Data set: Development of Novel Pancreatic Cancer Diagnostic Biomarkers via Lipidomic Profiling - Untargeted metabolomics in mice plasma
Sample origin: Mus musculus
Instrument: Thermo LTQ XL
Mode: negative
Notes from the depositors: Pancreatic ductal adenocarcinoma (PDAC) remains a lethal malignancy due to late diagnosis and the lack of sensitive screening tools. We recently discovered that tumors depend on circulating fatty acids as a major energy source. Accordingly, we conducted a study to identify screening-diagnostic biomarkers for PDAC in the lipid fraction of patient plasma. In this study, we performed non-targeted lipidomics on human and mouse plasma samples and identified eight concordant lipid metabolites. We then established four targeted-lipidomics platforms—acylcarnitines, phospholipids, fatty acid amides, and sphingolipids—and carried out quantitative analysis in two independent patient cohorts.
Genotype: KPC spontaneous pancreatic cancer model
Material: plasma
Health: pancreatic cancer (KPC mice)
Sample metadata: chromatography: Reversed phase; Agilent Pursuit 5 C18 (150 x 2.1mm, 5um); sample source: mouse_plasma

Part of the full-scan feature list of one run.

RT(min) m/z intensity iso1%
0.21 238.9 2.8e4 -
0.83 238.9 2.9e4 -
1.01 154.9 1.3e5 -
1.03 160.8 7.2e5 -
1.03 162.8 7.1e5 -
1.03 164.8 2.5e5 -
1.07 215.0 2.3e6 -
1.07 217.0 7.5e5 -
1.07 268.8 6.6e5 -
1.07 270.8 4.2e5 -
1.07 266.8 4.1e5 -
1.07 152.9 3.4e5 -
1.07 150.9 3.4e5 -
1.07 124.0 2.9e5 -
1.08 210.8 2.6e5 -
1.09 269.1 2.9e5 -
1.09 113.0 2.2e5 -
1.10 92.9 2.9e5 -
1.10 278.8 2.9e5 -
1.11 276.8 2.2e5 -
1.12 101.0 2.1e5 -
1.12 225.1 1.9e5 -
1.12 220.9 1.8e5 -
1.12 119.0 1.8e5 -
1.13 249.1 7.2e5 -
1.13 179.1 5.8e5 -
1.13 286.9 2.4e5 -
1.13 218.9 1.9e5 -
1.18 228.9 3.4e5 -
1.18 296.9 3.3e5 -
1.18 230.9 1.9e5 -
1.18 105.0 3.2e5 -
1.18 170.9 2.2e5 -
1.18 298.9 1.9e5 -
1.21 306.9 3.3e5 -
1.22 113.0 1.4e6 -
1.22 103.0 9.4e5 -
1.22 89.0 2.0e5 -
1.22 240.9 1.6e5 -
1.25 238.9 4.8e5 -
1.25 181.0 2.7e5 -
1.25 316.9 1.9e5 -
1.27 157.0 9.6e5 -
1.29 147.0 7.1e5 -
1.29 201.0 3.3e5 -
1.29 288.9 2.5e5 -
1.29 149.0 2.4e5 -
1.32 420.2 3.4e5 -
1.32 278.8 2.7e5 -
1.32 276.9 2.1e5 -
1.33 187.0 1.3e6 -
1.33 410.2 2.9e5 -
1.34 114.1 2.0e6 -
1.35 249.1 2.2e6 13
1.35 94.9 5.3e5 -
1.36 268.8 5.9e5 -
1.36 270.8 3.8e5 -
1.36 266.8 3.7e5 -
1.36 150.9 3.2e5 -
1.36 152.9 3.1e5 -
1.36 172.0 2.7e5 -
1.36 210.8 2.5e5 -
1.36 208.8 1.8e5 -
1.37 223.1 1.9e5 -
1.38 189.1 2.1e5 -
1.41 162.8 1.1e6 -
1.41 164.8 3.8e5 -
1.46 160.8 1.2e6 -
1.46 251.1 1.1e6 -
1.46 338.1 4.0e5 -
1.46 203.1 1.8e5 -
1.47 217.1 7.4e5 -
1.47 173.1 4.7e5 -
1.47 116.1 3.9e5 -
1.48 174.0 1.8e5 -
1.58 130.1 1.1e6 -
1.58 188.0 3.6e5 -
1.58 117.0 2.1e5 -
1.59 265.1 2.9e6 11
1.59 231.1 1.5e6 15
1.59 323.1 3.0e5 -
1.59 222.0 1.6e5 -
1.60 299.1 1.0e6 -
1.60 187.1 9.4e5 -
1.60 164.1 7.8e5 -
1.60 221.1 3.6e5 -
1.71 150.9 1.5e5 -
1.72 268.8 1.1e5 -
1.75 410.2 1.6e6 22
1.75 420.2 8.2e5 22
1.75 412.2 5.3e5 20
1.76 374.2 5.3e5 21
1.76 154.9 1.7e5 -
1.76 152.9 1.6e5 -
1.76 156.9 1.1e5 -
1.76 92.9 1.1e5 -
1.81 266.8 6.6e4 -
1.97 195.8 4.3e4 -
2.06 293.2 3.1e5 17
2.06 191.1 1.1e5 -
2.06 158.9 8.1e4 -
2.06 197.8 6.1e4 -
2.07 173.0 4.6e4 -
2.18 390.2 3.5e5 21
2.18 426.2 7.9e4 -
2.36 233.9 1.8e5 -
2.36 164.9 1.4e5 -
2.37 235.9 1.2e5 -
2.37 166.9 4.3e4 -
2.53 265.1 8.5e4 -
2.53 173.0 3.9e4 -
2.54 219.8 2.4e5 -
2.54 221.8 1.7e5 -
2.59 297.2 1.9e5 -
2.69 233.2 1.6e5 -
2.81 406.2 1.4e5 -
2.84 239.1 9.4e4 -
2.85 215.0 6.0e4 -
2.86 311.2 8.5e5 17
2.86 379.2 5.5e4 -
2.86 369.1 4.9e4 -
2.92 181.0 3.6e4 -
2.95 103.0 1.2e5 -
2.97 189.0 3.0e4 -
3.07 377.2 2.0e5 -
3.07 242.2 1.8e5 -
3.08 198.1 1.3e5 -
3.12 391.3 9.7e6 26
3.12 325.2 1.5e6 19
3.12 427.3 9.0e5 26
3.12 449.3 4.5e5 25
3.12 214.2 4.1e5 -
3.12 240.2 3.9e5 -
3.12 459.3 3.4e5 -
3.12 429.3 2.8e5 -
3.12 293.2 2.0e5 -
3.16 169.0 1.3e5 -
3.19 103.0 1.1e5 -
3.19 164.9 6.9e4 -
3.22 241.2 1.4e5 -
3.24 250.1 4.4e5 16
3.31 339.2 1.7e6 20
3.31 175.0 1.7e5 -
3.31 407.2 1.2e5 -
3.31 397.2 6.8e4 -
3.35 313.1 8.5e4 -
3.36 277.2 1.4e5 -
3.36 391.2 1.3e5 -
3.36 212.2 8.4e4 -
3.36 323.2 5.9e4 -
3.37 256.2 1.3e5 -
3.37 267.2 7.4e4 -
3.37 297.2 6.9e4 -
3.41 417.2 7.9e4 -
3.41 659.3 7.4e4 -
3.41 433.2 6.3e4 -
3.42 321.2 1.1e6 17
3.42 635.3 8.4e4 -
3.44 611.3 5.7e4 -
3.47 489.3 7.6e4 -
3.48 485.3 1.9e5 28
3.48 249.0 6.1e4 -
3.48 238.9 4.1e4 -
3.48 157.0 4.0e4 -
3.50 243.2 7.3e4 -
3.51 181.0 5.6e4 -
3.55 512.3 9.2e4 -
3.56 473.3 4.4e5 32
3.56 489.3 6.7e4 -
3.58 589.5 6.1e4 -
3.59 113.0 2.8e5 -
3.59 587.3 2.0e5 -
3.59 257.2 7.8e4 -
3.63 405.2 6.6e4 -
3.63 270.2 6.4e4 -
3.64 349.2 5.0e4 -
3.65 157.0 3.9e4 -
3.68 538.3 2.6e5 25
3.69 378.2 7.8e4 -
3.70 613.3 6.4e4 -
3.71 269.2 7.9e4 -
3.72 327.2 1.1e5 -
3.73 303.2 1.5e5 -
3.73 215.0 9.0e4 -
3.73 566.3 6.4e4 -
3.75 279.2 1.3e5 -
3.75 554.3 1.2e5 -
3.75 504.3 8.4e4 -
3.75 501.3 7.1e4 -
3.77 249.1 1.3e5 -
3.80 612.3 3.4e5 35
3.81 578.3 6.5e4 -
3.82 588.3 9.5e5 32
3.83 524.3 2.9e5 -
3.84 115.3 6.8e4 -
3.84 500.3 3.7e5 26
3.85 295.2 1.2e5 -
3.86 250.1 7.2e4 -
3.87 564.3 2.5e6 29
3.87 284.2 3.7e5 -
